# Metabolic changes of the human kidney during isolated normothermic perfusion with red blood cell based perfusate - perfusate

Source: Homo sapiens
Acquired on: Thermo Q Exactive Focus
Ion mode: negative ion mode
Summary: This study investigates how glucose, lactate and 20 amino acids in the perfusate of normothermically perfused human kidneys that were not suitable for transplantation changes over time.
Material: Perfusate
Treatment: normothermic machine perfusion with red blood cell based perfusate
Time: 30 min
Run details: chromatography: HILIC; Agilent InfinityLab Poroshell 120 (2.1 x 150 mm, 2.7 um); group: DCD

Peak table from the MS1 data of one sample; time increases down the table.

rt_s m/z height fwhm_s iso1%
345 89.002 2.5e5 3 -
346 499.120 4.0e4 26 -
347 89.048 7.1e4 3 -
347 270.091 5.7e4 48 -
348 89.047 2.6e5 3 -
349 161.108 1.2e5 263 -
349 188.921 3.5e4 14 -
350 89.047 2.3e5 2 -
353 152.035 9.0e4 171 -
353 89.047 2.1e5 3 -
353 89.006 4.3e4 14 -
354 89.003 1.8e5 4 -
354 209.130 3.2e4 115 -
354 157.012 9.3e4 121 -
354 185.154 3.4e4 131 -
355 140.009 3.2e4 139 -
355 89.002 2.0e5 6 -
356 374.066 2.5e5 32 -
356 151.042 4.5e4 19 -
356 142.051 3.9e4 36 -
356 89.046 2.0e5 2 -
356 333.131 4.2e4 75 -
357 89.048 1.4e5 1 -
357 146.025 6.4e4 113 -
358 129.017 9.6e4 128 -
358 347.047 3.1e4 23 -
358 132.035 4.2e4 57 -
360 89.047 1.8e5 4 -
361 375.070 4.2e4 24 -
362 89.048 1.0e5 2 -
362 182.028 2.1e5 34 -
362 410.996 3.5e4 21 -
364 89.001 1.1e5 2 -
365 89.006 3.5e4 6 -
365 89.047 1.1e5 3 -
367 89.001 1.4e5 5 -
368 89.047 1.5e5 4 -
368 155.874 5.3e4 85 -
371 143.035 6.4e4 45 -
371 89.046 8.2e4 4 -
374 89.001 1.0e5 5 -
375 89.047 1.3e5 4 -
376 147.005 4.4e4 130 -
379 89.047 1.1e5 3 -
379 132.012 7.1e4 42 -
380 89.001 8.7e4 3 -
382 89.002 1.1e5 7 -
383 89.047 9.9e4 12 -
384 348.082 3.6e4 27 -
384 125.900 3.3e4 11 -
385 89.003 7.4e4 7 -
385 171.947 3.7e4 76 -
387 299.080 4.7e4 32 -
388 327.103 3.8e4 32 -
389 145.062 3.8e4 33 -
391 193.072 3.6e4 43 -
392 127.001 1.4e5 44 -
396 326.099 2.5e5 35 -
396 363.029 3.8e4 22 -
396 176.984 3.8e4 78 -
397 161.935 4.3e4 132 -
398 89.002 7.7e4 6 -
398 139.016 3.4e4 63 -
398 215.054 3.3e4 15 -
400 143.035 5.4e4 3 -
404 200.061 7.5e4 37 -
407 185.043 4.6e4 35 -
410 245.895 1.4e5 86 -
416 238.913 3.4e4 90 -
418 248.080 5.6e4 2 -
422 89.002 4.8e4 6 -
423 89.047 4.8e4 12 -
428 89.002 4.1e4 5 -
429 89.047 3.9e4 12 -
430 554.347 7.5e4 25 -
430 89.002 3.7e4 4 -
435 89.047 3.3e4 6 -
436 297.080 3.4e4 42 -
439 275.108 1.0e5 88 -
439 89.047 3.2e4 5 -
440 74.033 3.5e4 184 -
442 163.840 1.1e5 52 -
442 282.097 4.7e4 36 -
444 195.049 6.4e4 22 -
444 382.955 4.5e4 31 -
444 304.977 3.5e4 34 -
444 192.856 4.3e4 111 -
444 89.002 3.5e4 16 -
445 283.094 1.6e5 36 -
445 165.837 1.0e5 50 -
445 374.109 3.1e4 15 -
446 284.117 3.7e4 27 -
446 276.077 1.2e5 36 -
447 104.021 4.4e4 73 -
448 151.023 3.2e4 52 -
449 140.986 7.7e4 109 -
452 283.030 1.4e5 43 -
452 332.084 9.4e4 65 -
452 282.033 3.7e4 34 -
452 373.061 4.6e4 46 -
452 127.001 2.3e5 79 -
453 190.859 6.3e4 120 -
453 107.016 3.7e4 68 -
453 105.989 3.5e4 98 -
454 186.100 1.6e5 3 -
455 143.991 3.7e4 88 -
456 205.052 5.9e4 51 -
456 153.017 5.6e4 50 -
456 289.050 4.8e4 36 -
457 319.006 4.7e4 33 -
457 116.972 4.5e4 81 -
457 135.045 4.3e4 164 -
457 223.080 3.3e4 26 -
458 231.082 1.4e5 32 -
461 285.001 2.3e5 43 -
461 372.129 7.9e4 21 -
461 232.105 3.5e4 32 -
461 463.093 3.4e4 31 -
461 373.125 2.9e5 25 -
461 368.109 5.9e4 21 -
461 125.900 3.2e4 7 -
462 224.074 1.3e5 38 -
462 279.982 7.1e4 43 -
462 379.145 5.8e4 20 -
462 230.997 4.0e4 17 -
462 162.049 5.3e4 50 -
462 286.025 4.9e4 44 -
462 136.052 4.8e4 52 -
463 366.109 1.1e5 26 -
463 218.033 9.8e4 39 -
463 371.159 3.8e4 12 -
463 359.119 2.4e5 38 -
463 346.025 5.7e4 33 -
465 105.017 8.2e4 88 -
466 276.987 3.6e4 41 -
466 125.900 3.2e4 4 -
466 119.070 3.2e4 3 -
467 118.041 2.0e5 57 -
467 365.139 2.0e5 34 -
467 71.014 1.7e5 26 -
467 270.092 7.6e4 35 -
467 247.068 4.8e4 26 -
468 264.072 1.3e5 36 -
469 125.900 3.2e4 3 -
469 71.014 1.8e5 6 -
469 241.082 7.2e4 21 -
469 185.093 7.0e4 57 -
470 105.038 1.3e5 59 -
470 74.024 9.5e4 52 -
471 360.123 4.0e4 30 -
471 149.055 1.5e5 59 -
471 321.080 1.0e5 37 -
472 214.047 4.3e4 115 -
472 158.910 3.2e4 35 -
472 90.019 3.3e4 41 -
473 249.095 2.3e5 38 -
473 366.163 4.9e4 20 -
473 167.065 2.6e5 56 -
473 370.124 2.0e5 30 -
473 184.073 1.0e5 54 -
473 182.067 4.6e4 18 -
473 286.047 3.9e4 36 -
474 244.094 7.5e4 26 -
474 156.912 5.9e4 95 -
474 154.062 4.4e4 47 -
474 375.167 4.4e4 31 -
475 186.045 1.0e5 1 -
476 376.164 1.5e5 37 -
476 283.068 4.2e4 17 -
476 261.059 4.7e4 48 -
476 144.038 4.0e4 42 -
477 71.014 1.5e5 1 -
477 181.005 6.3e4 5 -
477 119.000 3.4e4 10 -
478 168.089 3.3e4 42 -
478 71.014 1.9e5 1 -
478 344.135 4.5e4 18 -
480 149.045 1.2e5 56 -
480 85.029 6.2e4 77 -
481 131.035 1.3e5 56 -
481 181.136 7.4e4 4 -
481 119.069 3.7e4 19 -
481 348.104 3.5e4 16 -
481 207.139 3.4e4 127 -
481 159.939 1.3e5 143 -
481 167.083 4.0e4 48 -
481 187.080 3.2e4 35 -
482 181.008 7.5e4 4 -
483 374.145 1.5e5 40 -
483 306.993 1.1e5 43 -
483 286.048 3.2e4 3 -
483 165.005 2.2e5 17 -
483 166.013 9.1e4 16 -
483 327.100 3.7e4 39 -
483 119.001 3.3e4 1 -
484 230.017 1.5e5 13 -
484 272.107 6.6e4 21 -
484 125.024 3.9e4 58 -
484 336.053 3.1e4 11 -
484 181.137 8.7e4 5 -
